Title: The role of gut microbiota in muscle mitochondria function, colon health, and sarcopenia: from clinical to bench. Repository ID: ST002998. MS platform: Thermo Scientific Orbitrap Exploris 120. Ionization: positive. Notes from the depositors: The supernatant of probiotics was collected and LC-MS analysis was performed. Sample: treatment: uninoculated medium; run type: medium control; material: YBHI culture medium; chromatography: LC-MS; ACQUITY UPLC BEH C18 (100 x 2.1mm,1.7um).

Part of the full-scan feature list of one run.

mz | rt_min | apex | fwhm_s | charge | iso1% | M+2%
639.3 | 4.09 | 3.5e5 | 4 | - | - | -
431.7 | 4.09 | 3.5e5 | 3 | - | - | -
711.3 | 4.09 | 2.8e5 | 3 | - | - | -
319.1 | 4.10 | 2.7e6 | 3 | - | - | -
242.0 | 4.10 | 2.6e6 | 4 | - | - | -
575.3 | 4.10 | 2.6e6 | 4 | - | - | -
431.2 | 4.10 | 2.5e6 | 3 | - | - | -
317.2 | 4.10 | 2.0e6 | 7 | - | - | -
252.1 | 4.10 | 8.2e5 | 4 | - | - | -
71.8 | 4.10 | 7.4e5 | 4 | - | - | -
72.1 | 4.10 | 6.8e5 | 19 | - | - | -
296.1 | 4.10 | 6.0e5 | 3 | - | - | -
178.1 | 4.10 | 5.2e5 | 3 | - | - | -
291.1 | 4.10 | 4.9e5 | 5 | - | - | -
603.8 | 4.10 | 4.6e5 | 2 | 1 | 57 | -
769.4 | 4.10 | 3.3e5 | 3 | - | - | -
298.1 | 4.10 | 3.1e5 | 6 | - | - | -
261.7 | 4.10 | 2.7e5 | 13 | - | - | -
520.2 | 4.10 | 2.7e5 | 5 | - | - | -
464.2 | 4.11 | 3.2e6 | 3 | - | - | -
511.3 | 4.11 | 2.9e6 | 4 | 1 | 27 | 15
316.1 | 4.11 | 1.8e6 | 3 | - | - | -
280.1 | 4.11 | 1.1e6 | 4 | - | - | -
192.1 | 4.11 | 8.7e5 | 3 | - | - | -
282.1 | 4.11 | 7.8e5 | 3 | - | - | -
292.1 | 4.11 | 7.7e5 | 5 | - | - | -
733.3 | 4.11 | 7.1e5 | 5 | - | - | -
323.7 | 4.11 | 6.9e5 | 3 | - | - | -
278.1 | 4.11 | 6.8e5 | 3 | - | - | -
268.1 | 4.11 | 5.3e5 | 4 | - | - | -
308.2 | 4.11 | 3.9e5 | 4 | - | - | -
212.1 | 4.11 | 3.8e5 | 2 | - | - | -
367.2 | 4.11 | 3.1e5 | 11 | - | - | -
482.2 | 4.11 | 2.9e5 | 3 | - | - | -
146.1 | 4.11 | 2.7e5 | 36 | - | - | -
490.2 | 4.12 | 3.4e6 | 3 | - | - | -
501.2 | 4.12 | 1.9e6 | 3 | - | - | -
529.3 | 4.12 | 1.4e6 | 3 | - | - | -
719.3 | 4.12 | 7.7e5 | 3 | 1 | 43 | -
542.2 | 4.12 | 7.6e5 | 3 | - | - | -
442.2 | 4.12 | 6.7e5 | 3 | - | - | -
787.4 | 4.12 | 4.5e5 | 5 | - | - | -
568.3 | 4.12 | 4.0e5 | 6 | - | - | -
744.4 | 4.12 | 3.5e5 | 4 | - | - | -
588.8 | 4.12 | 2.9e5 | 6 | - | - | -
628.3 | 4.12 | 2.6e5 | 3 | - | - | -
382.7 | 4.13 | 3.4e6 | 3 | 1 | 10 | -
687.4 | 4.13 | 2.6e6 | 3 | - | - | -
414.2 | 4.13 | 2.3e6 | 3 | - | - | -
649.8 | 4.13 | 1.8e6 | 5 | 1 | 32 | -
650.3 | 4.13 | 1.5e6 | 4 | 1 | 40 | -
348.1 | 4.13 | 1.2e6 | 4 | - | - | -
383.2 | 4.13 | 1.2e6 | 5 | - | - | -
1135.5 | 4.13 | 1.1e6 | 3 | 1 | 56 | 20
527.2 | 4.13 | 8.2e5 | 5 | - | - | -
462.3 | 4.13 | 7.6e5 | 9 | - | - | -
548.3 | 4.13 | 7.4e5 | 3 | - | - | -
321.1 | 4.13 | 6.8e5 | 3 | - | - | -
322.2 | 4.13 | 6.5e5 | 4 | - | - | -
445.2 | 4.13 | 6.1e5 | 5 | - | - | -
400.1 | 4.13 | 5.8e5 | 3 | - | - | -
750.4 | 4.13 | 4.8e5 | 3 | - | - | -
320.2 | 4.13 | 4.7e5 | 5 | - | - | -
793.4 | 4.13 | 4.2e5 | 3 | - | - | -
493.3 | 4.13 | 3.9e5 | 4 | - | - | -
537.3 | 4.13 | 3.9e5 | 6 | - | - | -
214.0 | 4.13 | 3.1e5 | 9 | - | - | -
868.4 | 4.13 | 3.0e5 | 3 | - | - | -
84.9 | 4.13 | 2.9e5 | 3 | - | - | -
750.9 | 4.13 | 2.8e5 | 5 | - | - | -
885.4 | 4.13 | 2.8e5 | 8 | - | - | -
504.2 | 4.15 | 3.6e6 | 3 | 1 | 19 | -
362.2 | 4.15 | 3.5e6 | 4 | - | - | -
560.2 | 4.15 | 1.7e6 | 4 | - | - | -
411.2 | 4.15 | 1.2e6 | 5 | - | - | -
460.2 | 4.15 | 1.2e6 | 3 | - | - | -
629.4 | 4.15 | 1.0e6 | 3 | 1 | 26 | -
221.1 | 4.15 | 1.0e6 | 3 | - | - | -
422.2 | 4.15 | 8.7e5 | 3 | - | - | -
197.1 | 4.15 | 7.5e5 | 4 | - | - | -
578.3 | 4.15 | 6.6e5 | 4 | - | - | -
650.8 | 4.15 | 5.7e5 | 5 | - | - | -
349.2 | 4.15 | 5.6e5 | 5 | - | - | -
475.3 | 4.15 | 5.1e5 | 3 | - | - | -
574.3 | 4.15 | 4.7e5 | 7 | - | - | -
978.5 | 4.15 | 4.4e5 | 5 | - | - | -
672.4 | 4.15 | 4.3e5 | 3 | 1 | 36 | -
841.4 | 4.15 | 3.3e5 | 4 | 1 | 80 | -
852.4 | 4.15 | 3.0e5 | 5 | - | - | -
834.4 | 4.15 | 2.8e5 | 6 | 1 | 73 | -
451.2 | 4.15 | 2.5e5 | 4 | - | - | -
657.8 | 4.16 | 2.6e6 | 4 | 1 | 18 | -
488.3 | 4.16 | 1.6e6 | 4 | - | - | -
390.2 | 4.16 | 1.4e6 | 3 | - | - | -
978.0 | 4.16 | 4.4e5 | 5 | 1 | 38 | -
509.3 | 4.16 | 3.9e5 | 5 | - | - | -
203.1 | 4.16 | 3.4e5 | 4 | - | - | -
463.2 | 4.17 | 2.4e6 | 3 | - | - | -
173.0 | 4.17 | 2.3e6 | 4 | - | - | -
329.2 | 4.17 | 2.2e6 | 3 | - | - | -
272.1 | 4.17 | 1.4e6 | 3 | - | - | -
99.0 | 4.17 | 7.3e5 | 4 | - | - | -
420.2 | 4.17 | 6.8e5 | 5 | - | - | -
480.2 | 4.17 | 5.0e5 | 4 | - | - | -
439.2 | 4.17 | 4.9e5 | 4 | 1 | 45 | -
301.1 | 4.17 | 3.9e5 | 4 | - | - | -
725.4 | 4.17 | 3.6e5 | 6 | - | - | -
665.3 | 4.17 | 3.5e5 | 4 | - | - | -
581.3 | 4.17 | 2.6e5 | 7 | - | - | -
1003.5 | 4.17 | 2.4e5 | 3 | 1 | 62 | -
376.2 | 4.18 | 3.0e6 | 5 | - | - | -
541.3 | 4.18 | 2.5e6 | 3 | - | - | -
324.1 | 4.18 | 2.2e6 | 5 | - | - | -
430.2 | 4.18 | 1.9e6 | 4 | - | - | -
661.3 | 4.18 | 1.5e6 | 3 | 1 | 33 | -
804.4 | 4.18 | 7.9e5 | 4 | - | - | -
803.9 | 4.18 | 7.6e5 | 4 | 1 | 54 | -
571.2 | 4.18 | 7.3e5 | 5 | - | - | -
487.2 | 4.18 | 6.8e5 | 3 | - | - | -
112.1 | 4.18 | 6.7e5 | 3 | - | - | -
331.2 | 4.18 | 6.5e5 | 6 | - | - | -
326.2 | 4.18 | 4.8e5 | 5 | - | - | -
452.2 | 4.18 | 4.5e5 | 5 | - | - | -
344.1 | 4.18 | 4.0e5 | 3 | - | - | -
849.9 | 4.18 | 3.5e5 | 4 | - | - | -
792.3 | 4.18 | 2.9e5 | 5 | - | - | -
345.2 | 4.19 | 1.9e6 | 4 | - | - | -
683.4 | 4.19 | 1.6e6 | 3 | 1 | 39 | -
260.2 | 4.19 | 1.3e6 | 5 | - | - | -
632.2 | 4.19 | 1.3e6 | 3 | - | - | -
335.1 | 4.19 | 1.2e6 | 3 | - | - | -
483.3 | 4.19 | 7.0e5 | 3 | 1 | 18 | -
306.2 | 4.19 | 6.4e5 | 4 | - | - | -
499.1 | 4.19 | 5.5e5 | 3 | - | - | -
643.3 | 4.19 | 5.0e5 | 3 | - | - | -
869.4 | 4.19 | 4.8e5 | 5 | 1 | 32 | -
485.3 | 4.19 | 4.4e5 | 5 | - | - | -
263.7 | 4.19 | 3.9e5 | 3 | - | - | -
395.7 | 4.19 | 3.4e5 | 9 | - | - | -
567.2 | 4.19 | 3.1e5 | 6 | - | - | -
564.3 | 4.19 | 3.0e5 | 5 | - | - | -
884.4 | 4.19 | 2.4e5 | 5 | - | - | -
679.3 | 4.20 | 2.8e6 | 3 | 1 | 37 | -
640.3 | 4.20 | 2.0e6 | 3 | 1 | 36 | -
247.7 | 4.20 | 1.3e6 | 13 | - | - | -
501.7 | 4.20 | 1.0e6 | 3 | - | - | -
275.2 | 4.20 | 9.6e5 | 3 | - | - | -
200.1 | 4.20 | 8.1e5 | 3 | - | - | -
584.3 | 4.20 | 7.9e5 | 7 | - | - | -
874.4 | 4.20 | 6.6e5 | 2 | - | - | -
895.4 | 4.20 | 6.5e5 | 3 | - | - | -
73.0 | 4.20 | 6.1e5 | 3 | - | - | -
591.3 | 4.20 | 5.0e5 | 3 | 1 | 30 | -
849.4 | 4.20 | 4.4e5 | 4 | 1 | 39 | -
489.8 | 4.20 | 4.3e5 | 3 | - | - | -
1010.4 | 4.20 | 3.2e5 | 3 | - | - | -
696.3 | 4.20 | 2.4e5 | 4 | - | - | -
289.2 | 4.21 | 2.8e6 | 3 | - | - | -
631.3 | 4.21 | 1.1e6 | 3 | - | - | -
503.3 | 4.21 | 8.9e5 | 7 | - | - | -
438.2 | 4.21 | 7.8e5 | 4 | - | - | -
391.2 | 4.21 | 7.1e5 | 3 | - | - | -
449.2 | 4.21 | 6.9e5 | 3 | - | - | -
201.1 | 4.21 | 6.9e5 | 4 | - | - | -
322.2 | 4.21 | 5.5e5 | 3 | - | - | -
129.1 | 4.21 | 5.0e5 | 4 | - | - | -
1072.5 | 4.21 | 4.0e5 | 4 | 1 | 69 | -
395.2 | 4.21 | 4.0e5 | 3 | - | - | -
220.6 | 4.21 | 3.1e5 | 3 | - | - | -
312.7 | 4.21 | 2.8e5 | 6 | - | - | -
290.1 | 4.22 | 2.2e6 | 3 | - | - | -
364.1 | 4.22 | 2.1e6 | 4 | 1 | 15 | -
361.2 | 4.22 | 1.8e6 | 5 | - | - | -
440.3 | 4.22 | 9.8e5 | 6 | 1 | 34 | -
432.2 | 4.22 | 9.6e5 | 7 | - | - | -
327.7 | 4.22 | 9.4e5 | 3 | - | - | -
610.3 | 4.22 | 8.5e5 | 9 | - | - | -
660.9 | 4.22 | 5.4e5 | 3 | - | - | -
152.1 | 4.22 | 4.8e5 | 3 | - | - | -
288.1 | 4.22 | 4.2e5 | 4 | - | - | -
1054.5 | 4.22 | 4.0e5 | 5 | 1 | 56 | -
652.3 | 4.22 | 3.9e5 | 14 | - | - | -
448.2 | 4.22 | 3.6e5 | 3 | - | - | -
354.2 | 4.22 | 3.2e5 | 3 | - | - | -
311.7 | 4.22 | 3.1e5 | 5 | - | - | -
736.3 | 4.22 | 3.0e5 | 7 | - | - | -
689.3 | 4.22 | 3.0e5 | 7 | - | - | -
846.4 | 4.22 | 2.5e5 | 5 | - | - | -
859.4 | 4.22 | 2.4e5 | 8 | - | - | -
546.2 | 4.23 | 3.7e6 | 3 | 1 | 25 | -
504.3 | 4.23 | 3.3e6 | 3 | 1 | 25 | -
788.4 | 4.23 | 2.8e6 | 3 | 1 | 39 | -
386.2 | 4.23 | 2.0e6 | 4 | - | - | -
494.3 | 4.23 | 1.8e6 | 7 | 1 | 27 | -
550.2 | 4.23 | 5.9e5 | 4 | - | - | -
554.3 | 4.23 | 5.5e5 | 3 | - | - | -
397.1 | 4.23 | 5.1e5 | 7 | - | - | -
732.3 | 4.23 | 5.0e5 | 3 | - | - | -
721.4 | 4.23 | 4.9e5 | 3 | - | - | -
204.1 | 4.23 | 4.7e5 | 4 | - | - | -
